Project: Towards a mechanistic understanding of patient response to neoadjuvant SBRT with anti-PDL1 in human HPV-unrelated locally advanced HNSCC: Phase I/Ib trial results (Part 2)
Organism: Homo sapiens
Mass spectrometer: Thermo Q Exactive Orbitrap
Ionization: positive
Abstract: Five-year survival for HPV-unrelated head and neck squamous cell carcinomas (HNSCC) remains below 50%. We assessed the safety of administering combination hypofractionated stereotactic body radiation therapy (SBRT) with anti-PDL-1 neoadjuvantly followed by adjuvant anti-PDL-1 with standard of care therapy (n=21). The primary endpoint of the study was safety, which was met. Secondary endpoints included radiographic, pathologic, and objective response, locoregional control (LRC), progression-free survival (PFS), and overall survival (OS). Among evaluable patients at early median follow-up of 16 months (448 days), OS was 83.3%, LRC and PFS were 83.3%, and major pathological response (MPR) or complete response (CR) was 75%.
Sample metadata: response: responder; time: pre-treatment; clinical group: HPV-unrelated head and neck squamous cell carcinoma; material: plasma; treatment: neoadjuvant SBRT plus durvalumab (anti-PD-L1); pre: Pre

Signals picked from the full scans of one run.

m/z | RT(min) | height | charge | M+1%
174.042 | 1.52 | 2.7e4 | - | -
376.878 | 1.52 | 2.3e5 | - | -
219.040 | 1.52 | 1.6e5 | - | -
317.948 | 1.52 | 8.8e4 | - | -
162.149 | 1.52 | 6.1e4 | - | -
445.861 | 1.52 | 4.4e4 | - | -
194.096 | 1.52 | 3.4e4 | - | -
364.370 | 1.52 | 3.2e4 | - | -
122.547 | 1.52 | 3.1e4 | - | -
130.123 | 1.52 | 3.1e4 | - | -
135.117 | 1.52 | 2.8e4 | - | -
126.128 | 1.52 | 2.4e4 | - | -
70.307 | 1.52 | 2.2e4 | - | -
758.728 | 1.53 | 7.6e4 | - | -
209.092 | 1.53 | 4.8e4 | - | -
118.065 | 1.53 | 4.2e4 | - | -
112.519 | 1.53 | 4.1e4 | - | -
586.804 | 1.53 | 3.4e4 | - | -
146.047 | 1.53 | 3.3e4 | - | -
122.096 | 1.53 | 2.7e4 | - | -
125.964 | 1.53 | 2.3e4 | - | -
213.185 | 1.53 | 2.0e4 | - | -
377.876 | 1.54 | 1.3e5 | - | -
342.956 | 1.54 | 1.1e5 | - | -
676.839 | 1.54 | 6.1e4 | - | -
314.962 | 1.54 | 4.5e4 | - | -
85.078 | 1.54 | 4.0e4 | - | -
139.112 | 1.54 | 3.5e4 | - | -
159.084 | 1.54 | 3.3e4 | - | -
126.055 | 1.54 | 2.1e4 | - | -
779.856 | 1.54 | 4.1e5 | - | -
188.058 | 1.54 | 5.6e4 | - | -
254.067 | 1.54 | 2.8e4 | - | -
617.787 | 1.54 | 2.8e4 | - | -
504.877 | 1.54 | 2.1e4 | - | -
776.729 | 1.54 | 2.0e4 | - | -
160.133 | 1.55 | 4.0e4 | - | -
122.060 | 1.55 | 3.6e4 | - | -
227.200 | 1.55 | 3.2e4 | - | -
122.534 | 1.55 | 3.1e4 | - | -
354.012 | 1.55 | 3.0e4 | - | -
223.080 | 1.55 | 3.0e4 | - | -
193.060 | 1.55 | 2.8e4 | - | -
129.091 | 1.55 | 1.8e4 | - | -
229.055 | 1.55 | 4.5e4 | - | -
195.087 | 1.55 | 3.6e4 | - | -
554.798 | 1.55 | 3.4e4 | - | -
88.503 | 1.55 | 2.9e4 | - | -
70.073 | 1.55 | 2.8e4 | - | -
112.075 | 1.55 | 2.0e4 | - | -
103.054 | 1.56 | 4.4e4 | - | -
157.994 | 1.56 | 2.5e4 | - | -
780.856 | 1.56 | 1.1e5 | - | -
234.052 | 1.56 | 2.9e4 | - | -
131.049 | 1.56 | 2.9e4 | - | -
378.377 | 1.56 | 2.8e4 | - | -
197.117 | 1.56 | 2.7e4 | - | -
250.147 | 1.56 | 2.4e4 | - | -
123.117 | 1.56 | 2.3e4 | - | -
731.856 | 1.57 | 3.8e4 | - | -
180.034 | 1.57 | 3.2e4 | - | -
224.040 | 1.57 | 1.7e4 | - | -
255.231 | 1.57 | 6.5e4 | - | -
379.882 | 1.57 | 3.4e4 | - | -
226.073 | 1.57 | 2.7e4 | - | -
252.071 | 1.58 | 2.3e5 | 1 | 15
181.033 | 1.58 | 3.9e4 | - | -
220.051 | 1.58 | 2.9e4 | - | -
652.733 | 1.59 | 1.1e5 | - | -
112.519 | 1.59 | 5.6e4 | - | -
730.747 | 1.59 | 3.5e4 | - | -
128.118 | 1.59 | 3.3e4 | - | -
143.107 | 1.59 | 3.1e4 | - | -
223.096 | 1.59 | 2.9e4 | - | -
113.060 | 1.60 | 5.6e4 | - | -
159.113 | 1.60 | 4.5e4 | - | -
222.081 | 1.60 | 3.4e4 | - | -
100.087 | 1.60 | 3.4e4 | - | -
98.096 | 1.60 | 2.8e4 | - | -
103.086 | 1.60 | 3.6e4 | - | -
250.075 | 1.60 | 3.2e4 | - | -
155.993 | 1.60 | 2.6e4 | - | -
682.753 | 1.60 | 2.5e4 | - | -
111.080 | 1.60 | 2.1e4 | - | -
78.999 | 1.60 | 2.1e4 | - | -
224.076 | 1.61 | 2.5e5 | - | -
716.700 | 1.61 | 2.0e5 | - | -
120.102 | 1.61 | 4.0e4 | - | -
99.013 | 1.61 | 3.9e4 | - | -
181.122 | 1.61 | 3.8e4 | - | -
133.097 | 1.61 | 1.9e4 | - | -
125.107 | 1.61 | 1.5e5 | - | -
143.930 | 1.61 | 7.4e4 | - | -
199.169 | 1.61 | 3.6e4 | - | -
96.044 | 1.61 | 3.2e4 | - | -
114.066 | 1.61 | 3.2e4 | - | -
754.769 | 1.61 | 2.4e4 | - | -
153.139 | 1.61 | 2.1e4 | - | -
219.047 | 1.62 | 2.1e5 | - | -
280.162 | 1.62 | 1.2e5 | - | -
